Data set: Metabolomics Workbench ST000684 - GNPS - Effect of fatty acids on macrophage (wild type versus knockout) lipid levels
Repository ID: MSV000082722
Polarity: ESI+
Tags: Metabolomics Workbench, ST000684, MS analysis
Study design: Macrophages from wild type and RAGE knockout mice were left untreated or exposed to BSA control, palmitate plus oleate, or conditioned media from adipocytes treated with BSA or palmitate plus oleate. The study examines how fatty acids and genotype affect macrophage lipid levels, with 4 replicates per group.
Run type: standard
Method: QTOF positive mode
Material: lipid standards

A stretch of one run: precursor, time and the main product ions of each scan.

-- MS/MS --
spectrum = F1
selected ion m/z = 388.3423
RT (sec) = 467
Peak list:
101.0621 = 10; 111.0428 = 17
129.0528 = 42; 133.0876 = 7
147.0661 = 17; 241.1782 = 20
259.1877 = 22; 328.0773 = 5
371.2270 = 24; 371.3150 = 100
388.3430 = 13

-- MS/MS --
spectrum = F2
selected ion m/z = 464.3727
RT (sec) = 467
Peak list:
74.0974 = 56; 88.1113 = 4
171.1382 = 3; 417.3275 = 7
431.0875 = 5; 447.1042 = 5
447.4063 = 6; 464.3731 = 100

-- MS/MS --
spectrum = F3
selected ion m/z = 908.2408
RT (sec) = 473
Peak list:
223.0631 = 2; 266.9987 = 2
281.0501 = 5; 297.0818 = 2
341.0164 = 5; 355.0693 = 16
371.1001 = 19; 429.0883 = 9
445.1195 = 12; 503.1071 = 1
519.1373 = 2; 908.2379 = 100

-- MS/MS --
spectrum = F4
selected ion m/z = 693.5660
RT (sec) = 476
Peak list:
301.1387 = 3; 302.1423 = 4
303.1489 = 2; 413.2679 = 6
414.2697 = 11; 415.2729 = 10
579.5344 = 2; 676.3484 = 1
691.3511 = 1; 693.5620 = 100

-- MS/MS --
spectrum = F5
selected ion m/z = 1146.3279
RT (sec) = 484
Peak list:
221.0837 = 1; 266.9973 = 2
281.0508 = 5; 341.0180 = 5
355.0702 = 18; 371.1016 = 16
429.0891 = 15; 445.1201 = 13
503.1078 = 6; 519.1388 = 3
577.1266 = 2; 1095.2616 = 1
1111.2931 = 16; 1146.3284 = 100

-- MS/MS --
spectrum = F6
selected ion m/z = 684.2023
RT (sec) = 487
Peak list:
147.0645 = 1; 207.0305 = 2
221.0836 = 4; 266.9979 = 2
281.0511 = 3; 295.1025 = 1
341.0176 = 16; 355.0701 = 10
400.9858 = 2; 429.0878 = 27
684.2038 = 100

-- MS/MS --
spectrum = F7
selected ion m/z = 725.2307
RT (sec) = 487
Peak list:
59.0623 = 10; 335.1260 = 38
413.2646 = 25; 413.2897 = 2
447.3589 = 2; 608.3895 = 2
609.3800 = 2; 621.2697 = 2
664.4808 = 2; 664.9016 = 5
665.4153 = 2; 665.4571 = 26
690.5104 = 3; 725.2310 = 100

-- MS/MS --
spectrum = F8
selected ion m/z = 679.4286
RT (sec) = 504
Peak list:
399.1165 = 3; 455.1829 = 9
511.2440 = 51; 567.3037 = 21
581.5443 = 4; 623.3708 = 26
662.4595 = 2; 679.4368 = 100

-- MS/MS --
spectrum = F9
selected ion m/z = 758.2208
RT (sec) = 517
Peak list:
147.0642 = 2; 207.0314 = 1
221.0830 = 3; 266.9977 = 1
281.0507 = 16; 295.1016 = 1
326.9654 = 1; 341.0180 = 7
355.0698 = 5; 415.0363 = 5
429.0879 = 8; 503.1067 = 12
741.1937 = 1; 758.2222 = 100

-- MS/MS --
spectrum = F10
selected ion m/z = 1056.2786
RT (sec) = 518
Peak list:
223.0629 = 1; 266.9984 = 2
281.0495 = 3; 297.0841 = 1
341.0169 = 5; 355.0699 = 14
371.1014 = 17; 429.0887 = 8
445.1173 = 13; 503.1062 = 2
519.1400 = 2; 1056.2776 = 100

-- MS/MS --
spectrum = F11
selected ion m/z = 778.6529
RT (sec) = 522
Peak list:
221.0475 = 19; 461.2925 = 7
473.3295 = 29; 725.6130 = 11
743.6235 = 100; 761.6343 = 11
778.6595 = 96

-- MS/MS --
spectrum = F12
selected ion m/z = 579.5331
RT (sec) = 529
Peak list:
301.1410 = 100; 579.5357 = 21

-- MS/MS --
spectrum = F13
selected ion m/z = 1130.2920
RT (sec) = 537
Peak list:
266.9979 = 1; 281.0510 = 3
297.0811 = 1; 341.0178 = 4
355.0695 = 11; 371.1017 = 15
415.0381 = 1; 429.0887 = 7
445.1180 = 12; 503.1074 = 2
519.1407 = 2; 1130.3010 = 100

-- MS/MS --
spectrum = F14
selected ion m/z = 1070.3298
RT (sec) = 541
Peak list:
266.9965 = 2; 281.0480 = 5
341.0194 = 5; 355.0695 = 15
371.1019 = 16; 415.0260 = 2
429.0829 = 8; 445.1176 = 12
503.1014 = 2; 503.1277 = 2
519.1470 = 5; 663.4370 = 2
663.4630 = 2; 1070.3300 = 100

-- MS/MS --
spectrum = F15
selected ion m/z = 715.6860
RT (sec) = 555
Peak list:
59.0621 = 17; 445.1915 = 2
445.2168 = 2; 525.3771 = 2
552.4938 = 1; 697.5830 = 3
715.6885 = 100

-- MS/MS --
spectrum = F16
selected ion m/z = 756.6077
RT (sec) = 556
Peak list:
337.2400 = 21; 397.2942 = 3
416.3049 = 1; 636.5248 = 1
696.5856 = 29; 756.6055 = 100

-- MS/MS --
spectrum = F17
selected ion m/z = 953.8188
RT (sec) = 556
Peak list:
149.0217 = 6; 205.0850 = 9
279.1580 = 29; 360.3520 = 8
640.6281 = 100; 658.6398 = 5
675.6681 = 31; 846.5447 = 4
953.8193 = 18

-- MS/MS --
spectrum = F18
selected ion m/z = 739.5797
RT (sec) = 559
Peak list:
80.9483 = 3; 413.2595 = 2
433.2844 = 3; 434.2827 = 2
680.4773 = 2; 680.6216 = 17
681.6269 = 21; 686.5501 = 2
704.5821 = 8; 704.6252 = 2
722.4724 = 5; 722.5541 = 2
722.5983 = 4; 739.5858 = 100

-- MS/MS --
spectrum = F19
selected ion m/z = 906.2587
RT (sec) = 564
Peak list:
207.0314 = 1; 221.0835 = 3
266.9982 = 1; 281.0506 = 4
295.1021 = 1; 341.0178 = 5
355.0698 = 12; 415.0362 = 1
429.0878 = 19; 503.1083 = 2
889.2336 = 1; 906.2612 = 100

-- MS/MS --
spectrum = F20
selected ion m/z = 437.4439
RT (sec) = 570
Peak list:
88.1123 = 21; 217.0534 = 21
256.9644 = 4; 261.0418 = 35
377.1262 = 100; 377.2016 = 4
378.1294 = 6; 437.4452 = 23

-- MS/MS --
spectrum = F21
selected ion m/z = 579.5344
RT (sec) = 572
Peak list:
301.1412 = 100; 579.5362 = 18

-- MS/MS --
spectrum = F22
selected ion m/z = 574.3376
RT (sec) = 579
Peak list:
149.0214 = 56; 205.0851 = 37
279.1579 = 100; 574.3376 = 5

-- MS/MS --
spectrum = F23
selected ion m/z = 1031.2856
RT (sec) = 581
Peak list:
69.0466 = 4; 684.2693 = 1
822.4813 = 1; 852.5517 = 2
936.5593 = 19; 948.5814 = 2
966.6047 = 4; 971.3112 = 1
971.4183 = 3; 971.5016 = 1
996.6667 = 4; 1014.6595 = 2
1027.9725 = 1; 1031.2920 = 100

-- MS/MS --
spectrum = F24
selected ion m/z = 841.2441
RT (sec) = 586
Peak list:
223.0625 = 18; 266.9989 = 19
281.0506 = 42; 297.0810 = 17
341.0173 = 34; 355.0698 = 100
371.1007 = 85; 372.1032 = 11
429.0903 = 43; 445.1182 = 37
764.5162 = 20; 776.5468 = 13
794.5565 = 11; 841.2424 = 86

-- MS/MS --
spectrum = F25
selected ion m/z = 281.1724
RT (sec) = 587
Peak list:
121.0281 = 4; 149.0223 = 57
150.0255 = 85; 151.0275 = 100
205.0849 = 4; 206.0872 = 7
207.0908 = 17

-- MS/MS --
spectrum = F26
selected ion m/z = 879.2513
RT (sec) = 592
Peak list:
266.9979 = 12; 281.0505 = 29
341.0175 = 21; 355.0698 = 68
356.0700 = 26; 357.0681 = 12
371.1003 = 62; 372.1015 = 23
373.0991 = 12; 429.0887 = 29
430.0881 = 13; 445.1198 = 27
446.1201 = 12; 879.2543 = 100

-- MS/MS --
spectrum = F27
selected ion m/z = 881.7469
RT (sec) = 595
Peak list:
281.0484 = 7; 283.0473 = 4
355.0705 = 14; 356.0688 = 11
357.0696 = 11; 358.0759 = 4
371.1031 = 13; 372.1024 = 7
373.0992 = 11; 374.0972 = 5
429.0872 = 6; 431.0842 = 5
445.1249 = 4; 881.7508 = 100

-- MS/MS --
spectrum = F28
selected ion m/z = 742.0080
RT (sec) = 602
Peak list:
576.8448 = 1; 577.8499 = 25
659.9281 = 11; 742.0064 = 100

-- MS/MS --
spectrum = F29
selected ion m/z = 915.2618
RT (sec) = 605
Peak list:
223.0626 = 12; 266.9985 = 15
281.0496 = 32; 297.0806 = 13
341.0168 = 23; 355.0682 = 84
371.1002 = 82; 372.1032 = 7
429.0887 = 38; 430.0978 = 6
445.1189 = 43; 503.1123 = 7
519.1367 = 8; 915.2620 = 100

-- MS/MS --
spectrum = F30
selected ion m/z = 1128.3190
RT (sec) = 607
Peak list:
207.0308 = 1; 221.0825 = 3
281.0499 = 4; 295.1021 = 2
341.0168 = 3; 355.0691 = 11
369.1208 = 1; 415.0353 = 1
429.0878 = 12; 503.1064 = 4
577.1253 = 1; 651.1450 = 1
1111.2839 = 4; 1128.3158 = 100
